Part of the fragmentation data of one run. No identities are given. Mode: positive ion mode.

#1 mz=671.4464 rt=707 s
strong (>30%): 603.4583 604.4617
medium (5-30%): 293.2046 299.2210 321.2102 493.4233 515.4115 605.4603
weak (<5%): 431.3172

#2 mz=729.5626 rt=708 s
strong (>30%): 685.4357 686.4399 727.5475 729.5624
medium (5-30%): 319.2244 321.2403 409.3304 445.2920 577.4413 639.4995 687.4426
weak (<5%): 320.2280 447.3084 563.4624

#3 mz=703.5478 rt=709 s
strong (>30%): 701.5331 703.5482
medium (5-30%): 293.2075 319.2237
weak (<5%): 295.2258 321.2403 383.3139 409.3287 419.2760 421.2919 431.3166 447.3112 613.4766 615.4925 616.4987

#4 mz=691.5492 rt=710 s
strong (>30%): 689.5327 691.5479
medium (5-30%): 293.2068 307.2286 321.2338 435.3005 563.4783 601.4796 629.4726 688.4582
weak (<5%): 602.4770 630.4819

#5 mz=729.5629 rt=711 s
strong (>30%): 727.5490 729.5637
medium (5-30%): 319.2227 321.2406 409.3274 447.3081 641.5121 685.4355 686.4363
weak (<5%): 317.2097 320.2253 322.2407 445.2952 448.3090 590.4827 639.4985 642.5198 687.4410

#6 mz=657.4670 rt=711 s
strong (>30%): 589.4792 590.4834 655.4886
medium (5-30%): 90.9772 591.4882
weak (<5%): 377.2647

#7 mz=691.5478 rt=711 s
strong (>30%): 689.5331 691.5461
medium (5-30%): 293.2079 321.2388 369.2977 563.4672 601.4721 603.4865
weak (<5%): 435.3125 447.3093 579.4844 601.5152

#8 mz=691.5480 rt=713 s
strong (>30%): 689.5352 691.5463
medium (5-30%): 321.2438 323.2614 563.4697 601.4855 603.5023
weak (<5%): 449.3209 564.4674

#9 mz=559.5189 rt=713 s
strong (>30%): 559.5173
weak (<5%): 403.1675

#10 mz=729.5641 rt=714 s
strong (>30%): 727.5495 729.5642
medium (5-30%): 319.2269 563.4590 685.4375 686.4377
weak (<5%): 317.2066 320.2314 321.2391 409.3323 411.3488 445.2946 447.3053 473.3253 564.4730 613.4739 639.5038 641.5085 642.5162 687.4410

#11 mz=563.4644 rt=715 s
strong (>30%): 560.5208 563.4631
medium (5-30%): 559.5148 561.5255
weak (<5%): 313.2770 561.3970

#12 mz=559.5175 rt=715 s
strong (>30%): 559.5183
weak (<5%): 559.3851

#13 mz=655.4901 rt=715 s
strong (>30%): 655.4904
medium (5-30%): 355.2800 405.3027 545.4544 589.4755 590.4819
weak (<5%): 567.4330

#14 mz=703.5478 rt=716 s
strong (>30%): 701.5321 703.5466
medium (5-30%): 135.0039 615.4908
weak (<5%): 291.1914 319.2271 321.2430 409.3372 411.3534 419.2751 445.3043 475.3343

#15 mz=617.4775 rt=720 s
strong (>30%): 615.4955 615.5829 617.4766
medium (5-30%): 313.2415 369.2992 477.9861 507.4447 540.0113 559.5190

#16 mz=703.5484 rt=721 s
strong (>30%): 703.5496
medium (5-30%): 293.2081 321.2392 587.4632 701.5337
weak (<5%): 99.0812 109.1006 123.1145 135.0029 155.0680 294.2103 319.2245 322.2430 323.2532 324.2582 383.3156 384.3208 411.3542 419.2779 421.3009 433.3243 447.3160 475.3379 476.3436 531.4089 547.4744 559.4325 588.4647 589.4982 615.5007

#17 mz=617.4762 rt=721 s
strong (>30%): 615.4948 615.5759 617.4738
medium (5-30%): 311.2597 313.2414 393.9680 475.9959 540.0107

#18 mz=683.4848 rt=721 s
strong (>30%): 615.4968 616.5018
medium (5-30%): 617.4906 681.5035
weak (<5%): 383.3193 571.4681

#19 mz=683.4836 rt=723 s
strong (>30%): 615.4960 616.4982
medium (5-30%): 90.9766 617.4942 681.5041
weak (<5%): 615.4342

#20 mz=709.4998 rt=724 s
strong (>30%): 641.5110 642.5137 706.5669
medium (5-30%): 339.2934 643.5319 705.5535 707.5254 707.5724

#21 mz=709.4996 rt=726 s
strong (>30%): 641.5118 706.5673
medium (5-30%): 642.5143 643.5120 705.5609 707.5671

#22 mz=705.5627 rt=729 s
strong (>30%): 703.5482 705.5625
medium (5-30%): 293.2087 321.2396 383.3170 419.2776 615.4936 641.5126
weak (<5%): 323.2561 411.3498 447.3072 589.4731

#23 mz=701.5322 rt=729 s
strong (>30%): 293.2074 321.2401 323.2534 383.3169 411.3491 419.2748 589.4756 615.4976 701.5310
medium (5-30%): 265.1758 294.2149 322.2423 384.3198 397.2992 405.3010 421.2959 447.3077 449.3249 475.3367 575.5090 577.4763 587.4636 593.5133 594.5125 616.4953 617.5140 641.5084

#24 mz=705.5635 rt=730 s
strong (>30%): 703.5480 705.5631
medium (5-30%): 293.2079 321.2402 615.4946
weak (<5%): 419.2758 447.3066

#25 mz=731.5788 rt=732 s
strong (>30%): 729.5638 731.5792
medium (5-30%): 319.2237 321.2392 447.3073 449.3241
weak (<5%): 409.3375

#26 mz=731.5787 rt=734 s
strong (>30%): 729.5631 731.5789
medium (5-30%): 319.2260 321.2397 447.3070 605.4711

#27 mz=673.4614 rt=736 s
strong (>30%): 605.4739 606.4791
medium (5-30%): 603.4908 604.5008 607.4824 670.5071
weak (<5%): 349.2402 411.3401

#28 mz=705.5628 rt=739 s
strong (>30%): 705.5623
medium (5-30%): 383.3175 703.5468
weak (<5%): 124.0883 293.2071 295.2276 323.2525 384.3198 405.3051 409.3354 411.3429 447.3073 449.3243 450.3268 595.5364 596.5362 617.5062

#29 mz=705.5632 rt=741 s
strong (>30%): 703.5468 705.5645
medium (5-30%): 293.2073
weak (<5%): 295.2192 421.2985 615.5029 617.5065 618.5161

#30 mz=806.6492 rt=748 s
strong (>30%): 806.6476
medium (5-30%): 657.5057
weak (<5%): 658.5036

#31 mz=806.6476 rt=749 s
strong (>30%): 806.6471
medium (5-30%): 657.5051 658.5165
weak (<5%): 803.6252 804.6278

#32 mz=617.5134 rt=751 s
strong (>30%): 617.5132
medium (5-30%): 331.9544 393.9759 415.9738 477.9912 540.0037 558.0200 615.5718

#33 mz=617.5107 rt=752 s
strong (>30%): 617.5111
medium (5-30%): 540.0023 615.5795

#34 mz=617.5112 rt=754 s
strong (>30%): 477.9902 539.9995 615.5748 617.5118
medium (5-30%): 481.4241

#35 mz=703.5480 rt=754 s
strong (>30%): 703.5472
medium (5-30%): 155.0630 421.2878 475.3350 549.4868 550.4922

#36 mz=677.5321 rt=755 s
strong (>30%): 677.5322
medium (5-30%): 155.0687 327.2549 421.2927 523.4750 524.4717 545.4512
weak (<5%): 211.2077 328.2564 355.2820 356.2868 393.2633 422.2937 449.3286 450.3188 525.4778 546.4550 675.5236

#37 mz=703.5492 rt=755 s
strong (>30%): 703.5469
medium (5-30%): 135.0036 381.2938 421.2938 475.3354 549.4861 550.4984 571.4703 572.4777 701.5406
weak (<5%): 155.0686

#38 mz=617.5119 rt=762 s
strong (>30%): 617.5112
medium (5-30%): 355.2837 361.2699 369.2967 477.9893 540.0022 558.0155
weak (<5%): 313.2699 363.2594 509.4586 615.5792

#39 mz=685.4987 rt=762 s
strong (>30%): 617.5118 618.5114 683.5180
medium (5-30%): 573.4891 619.4981

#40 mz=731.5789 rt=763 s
strong (>30%): 731.5779
medium (5-30%): 135.0035 293.2072 321.2390 475.3376 615.4986 729.5648
weak (<5%): 411.3536 433.3268 439.3766 476.3378 503.3736 559.4359 575.4999 597.4839 616.5020 617.5074

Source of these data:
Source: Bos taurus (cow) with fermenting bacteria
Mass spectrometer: maXis
Material: milk with yogurt culture
Extract: ethanol-water (19:1)
Method: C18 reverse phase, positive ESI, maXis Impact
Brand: homemade (Horizon milk + Voskos yogurt)
Title: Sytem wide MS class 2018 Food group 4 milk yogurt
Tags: yogurt, milk, food, GFOP
Repository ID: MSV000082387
